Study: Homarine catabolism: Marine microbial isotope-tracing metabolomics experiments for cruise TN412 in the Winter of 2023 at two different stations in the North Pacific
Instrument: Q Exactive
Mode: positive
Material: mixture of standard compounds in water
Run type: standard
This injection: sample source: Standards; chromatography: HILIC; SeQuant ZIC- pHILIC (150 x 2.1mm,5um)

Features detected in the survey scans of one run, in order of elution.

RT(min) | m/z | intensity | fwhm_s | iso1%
0.04 | 107.086 | 2.3e5 | 5 | -
0.04 | 135.081 | 2.0e5 | 6 | -
0.04 | 127.112 | 1.5e5 | 6 | -
0.04 | 111.117 | 1.3e5 | 6 | -
0.04 | 159.138 | 1.1e5 | 5 | -
0.04 | 215.164 | 1.1e5 | 8 | -
0.04 | 71.086 | 7.6e4 | 5 | -
0.04 | 151.075 | 6.2e4 | 6 | -
0.04 | 167.107 | 5.9e4 | 6 | -
0.06 | 297.083 | 1.9e5 | 5 | 23
0.06 | 121.029 | 1.9e5 | 5 | -
0.06 | 127.076 | 1.9e5 | 7 | -
0.06 | 137.133 | 1.5e5 | 5 | -
0.06 | 97.102 | 1.3e5 | 5 | -
0.06 | 170.027 | 1.1e5 | 6 | -
0.06 | 220.051 | 9.2e4 | 5 | -
0.06 | 139.039 | 8.5e4 | 6 | -
0.06 | 186.022 | 5.8e4 | 4 | -
0.06 | 373.098 | 4.7e4 | 4 | -
0.07 | 213.278 | 8.1e4 | 6 | -
0.07 | 214.255 | 6.3e4 | 6 | -
0.07 | 221.154 | 5.1e4 | 6 | -
0.07 | 392.288 | 4.8e4 | 9 | -
0.07 | 183.174 | 3.7e4 | 6 | -
0.09 | 102.055 | 2.3e5 | 8 | -
0.09 | 226.054 | 5.4e4 | 6 | -
0.09 | 228.105 | 4.5e4 | 9 | -
0.10 | 68.050 | 2.3e5 | 5 | -
0.10 | 81.045 | 1.9e5 | 4 | -
0.10 | 210.058 | 1.4e5 | 11 | -
0.10 | 76.040 | 1.4e5 | 5 | -
0.10 | 115.051 | 7.9e4 | 4 | -
0.10 | 97.040 | 4.7e4 | 26 | -
0.10 | 112.063 | 4.0e4 | 7 | -
0.12 | 97.077 | 2.2e5 | 8 | -
0.12 | 89.072 | 2.2e5 | 4 | -
0.12 | 75.056 | 1.8e5 | 210 | -
0.12 | 167.093 | 1.8e5 | 4 | -
0.12 | 112.076 | 1.6e5 | 6 | -
0.12 | 157.134 | 1.2e5 | 5 | -
0.12 | 130.087 | 1.1e5 | 7 | -
0.12 | 236.073 | 1.0e5 | 11 | -
0.12 | 117.066 | 1.0e5 | 4 | -
0.12 | 127.087 | 9.5e4 | 4 | -
0.12 | 160.097 | 7.6e4 | 6 | -
0.12 | 114.067 | 5.9e4 | 8 | -
0.12 | 129.066 | 4.8e4 | 7 | -
0.12 | 115.087 | 4.5e4 | 10 | -
0.12 | 104.107 | 4.1e4 | 8 | -
0.12 | 136.971 | 3.6e4 | 9 | -
0.12 | 144.102 | 2.9e4 | 6 | -
0.14 | 87.092 | 2.4e5 | 7 | -
0.14 | 365.104 | 1.9e5 | 3 | -
0.14 | 184.889 | 1.9e5 | 8 | -
0.14 | 116.107 | 1.8e5 | 13 | -
0.14 | 410.162 | 1.6e5 | 5 | -
0.14 | 520.356 | 1.2e5 | 19 | 34
0.14 | 423.157 | 9.2e4 | 3 | -
0.14 | 353.079 | 7.3e4 | 3 | -
0.14 | 363.088 | 4.7e4 | 11 | -
0.14 | 97.085 | 3.5e4 | 7 | -
0.14 | 78.956 | 3.5e4 | 11 | -
0.15 | 144.928 | 1.7e5 | 23 | -
0.15 | 354.099 | 1.4e5 | 35 | -
0.15 | 224.882 | 1.4e5 | 11 | -
0.15 | 369.135 | 1.2e5 | 7 | -
0.15 | 257.153 | 1.1e5 | 28 | -
0.15 | 178.123 | 6.8e4 | 11 | -
0.15 | 330.846 | 6.8e4 | 4 | -
0.15 | 435.182 | 4.0e4 | 25 | -
0.15 | 127.075 | 3.8e4 | 20 | -
0.15 | 80.948 | 3.5e4 | 30 | -
0.15 | 312.230 | 3.4e4 | 14 | -
0.15 | 164.921 | 3.4e4 | 15 | -
0.15 | 185.889 | 3.3e4 | 8 | -
0.17 | 60.082 | 1.1e5 | 19 | -
0.17 | 290.853 | 7.6e4 | 18 | -
0.17 | 407.151 | 5.4e4 | 23 | -
0.17 | 250.892 | 3.8e4 | 12 | -
0.17 | 283.103 | 2.8e4 | 11 | -
0.18 | 428.276 | 1.8e5 | 47 | -
0.18 | 94.066 | 1.8e5 | 25 | -
0.18 | 103.087 | 1.7e5 | 4 | -
0.18 | 358.234 | 9.0e4 | 25 | -
0.18 | 610.866 | 6.1e4 | 24 | -
0.18 | 82.066 | 4.6e4 | 12 | -
0.18 | 258.054 | 4.4e4 | 12 | -
0.18 | 822.793 | 3.8e4 | 6 | -
0.18 | 188.027 | 3.4e4 | 10 | -
0.18 | 213.931 | 3.3e4 | 11 | -
0.18 | 324.217 | 2.7e4 | 8 | -
0.20 | 212.936 | 2.3e5 | 27 | -
0.20 | 464.883 | 1.7e5 | 22 | -
0.20 | 362.093 | 1.4e5 | 17 | -
0.20 | 424.865 | 1.4e5 | 24 | -
0.20 | 548.866 | 1.2e5 | 21 | -
0.20 | 94.046 | 1.1e5 | 44 | -
0.20 | 285.201 | 9.9e4 | 11 | -
0.20 | 570.848 | 9.7e4 | 22 | -
0.20 | 319.895 | 8.5e4 | 33 | -
0.20 | 442.901 | 4.2e4 | 17 | -
0.20 | 147.959 | 4.1e4 | 20 | -
0.20 | 112.175 | 3.7e4 | 7 | -
0.22 | 446.847 | 2.1e5 | 24 | -
0.22 | 334.945 | 1.0e5 | 46 | -
0.22 | 694.848 | 6.0e4 | 26 | -
0.22 | 276.915 | 3.3e4 | 18 | -
0.22 | 170.950 | 3.1e4 | 15 | -
0.23 | 486.865 | 1.2e5 | 24 | -
0.23 | 429.279 | 3.6e4 | 50 | -
0.26 | 252.929 | 2.0e5 | 23 | -
0.26 | 274.936 | 1.3e5 | 18 | -
0.26 | 212.033 | 1.3e5 | 61 | -
0.26 | 552.811 | 7.5e4 | 30 | -
0.26 | 292.877 | 5.5e4 | 21 | -
0.26 | 105.044 | 3.4e4 | 31 | -
0.26 | 484.899 | 3.2e4 | 12 | -
0.26 | 273.254 | 3.2e4 | 10 | -
0.26 | 614.812 | 3.1e4 | 13 | -
0.26 | 169.950 | 2.8e4 | 9 | -
0.26 | 290.885 | 2.6e4 | 10 | -
0.26 | 358.201 | 2.6e4 | 10 | -
0.28 | 380.901 | 2.1e5 | 26 | -
0.28 | 526.884 | 1.9e5 | 23 | -
0.28 | 208.939 | 1.5e5 | 27 | -
0.28 | 358.919 | 1.0e5 | 25 | -
0.28 | 716.830 | 8.9e4 | 25 | -
0.28 | 508.847 | 7.4e4 | 21 | -
0.28 | 654.830 | 7.3e4 | 16 | -
0.28 | 800.812 | 6.5e4 | 22 | -
0.28 | 91.051 | 5.2e4 | 85 | -
0.28 | 530.830 | 4.9e4 | 13 | -
0.28 | 314.903 | 4.6e4 | 23 | -
0.28 | 738.811 | 4.3e4 | 23 | -
0.28 | 91.042 | 3.5e4 | 33 | -
0.28 | 226.905 | 3.4e4 | 9 | -
0.30 | 236.922 | 6.0e4 | 17 | -
0.30 | 592.804 | 3.0e4 | 25 | -
0.30 | 674.839 | 2.8e4 | 14 | -
0.30 | 115.095 | 2.4e4 | 17 | -
0.31 | 632.848 | 1.0e5 | 23 | -
0.31 | 235.921 | 1.0e5 | 18 | -
0.31 | 486.840 | 9.2e4 | 23 | -
0.31 | 128.574 | 2.8e4 | 10 | -
0.33 | 166.975 | 7.1e4 | 59 | -
0.33 | 108.081 | 6.9e4 | 38 | -
0.33 | 275.914 | 6.9e4 | 19 | -
0.33 | 199.181 | 3.6e4 | 13 | -
0.33 | 658.775 | 2.5e4 | 11 | -
0.34 | 778.831 | 4.5e4 | 17 | -
0.34 | 130.065 | 3.9e4 | 27 | -
0.34 | 384.359 | 3.1e4 | 12 | -
0.36 | 253.924 | 5.8e4 | 26 | -
0.37 | 130.958 | 1.7e5 | 29 | -
0.37 | 256.059 | 6.6e4 | 42 | -
0.37 | 358.893 | 6.0e4 | 22 | -
0.37 | 286.213 | 5.0e4 | 40 | -
0.37 | 359.888 | 3.5e4 | 12 | -
0.37 | 122.060 | 3.3e4 | 8 | -
0.37 | 152.047 | 3.2e4 | 32 | -
0.37 | 310.045 | 2.6e4 | 17 | -
0.39 | 67.042 | 5.7e4 | 25 | -
0.39 | 436.342 | 5.6e4 | 36 | -
0.39 | 329.280 | 3.5e4 | 14 | -
0.39 | 685.830 | 3.2e4 | 10 | -
0.40 | 128.107 | 8.7e4 | 230 | -
0.42 | 193.134 | 3.0e4 | 12 | -
0.43 | 95.025 | 1.0e5 | 76 | -
0.43 | 112.175 | 7.1e4 | 11 | -
0.43 | 112.051 | 5.8e4 | 10 | -
0.43 | 270.038 | 4.9e4 | 31 | -
0.43 | 460.270 | 3.7e4 | 24 | -
0.43 | 129.031 | 3.0e4 | 9 | -
0.45 | 342.108 | 1.0e5 | 54 | -
0.45 | 310.061 | 5.3e4 | 23 | -
0.45 | 363.088 | 2.7e4 | 17 | -
0.45 | 199.169 | 2.7e4 | 20 | -
0.47 | 125.082 | 1.1e5 | 23 | -
0.47 | 362.023 | 5.5e4 | 24 | -
0.47 | 252.025 | 4.8e4 | 26 | -
0.47 | 122.097 | 4.7e4 | 51 | -
0.47 | 230.140 | 3.5e4 | 10 | -
0.48 | 215.077 | 3.9e4 | 40 | -
0.48 | 402.016 | 2.7e4 | 37 | -
0.51 | 91.030 | 8.2e4 | 56 | -
0.51 | 400.916 | 5.2e4 | 27 | -
0.53 | 85.077 | 2.1e5 | 11 | -
0.55 | 112.421 | 4.7e4 | 12 | -
0.55 | 135.102 | 4.2e4 | 19 | -
0.55 | 109.102 | 3.4e4 | 15 | -
0.56 | 153.139 | 3.6e4 | 17 | -
0.58 | 136.087 | 3.2e4 | 10 | -
0.58 | 96.045 | 2.6e4 | 8 | -
0.59 | 141.114 | 3.6e4 | 35 | -
0.59 | 164.136 | 3.5e4 | 11 | -
0.59 | 147.959 | 3.2e4 | 6 | -
0.61 | 88.113 | 9.4e4 | 75 | -
0.62 | 120.972 | 3.4e4 | 39 | -
0.62 | 283.103 | 3.3e4 | 7 | -
0.62 | 136.112 | 2.7e4 | 18 | -
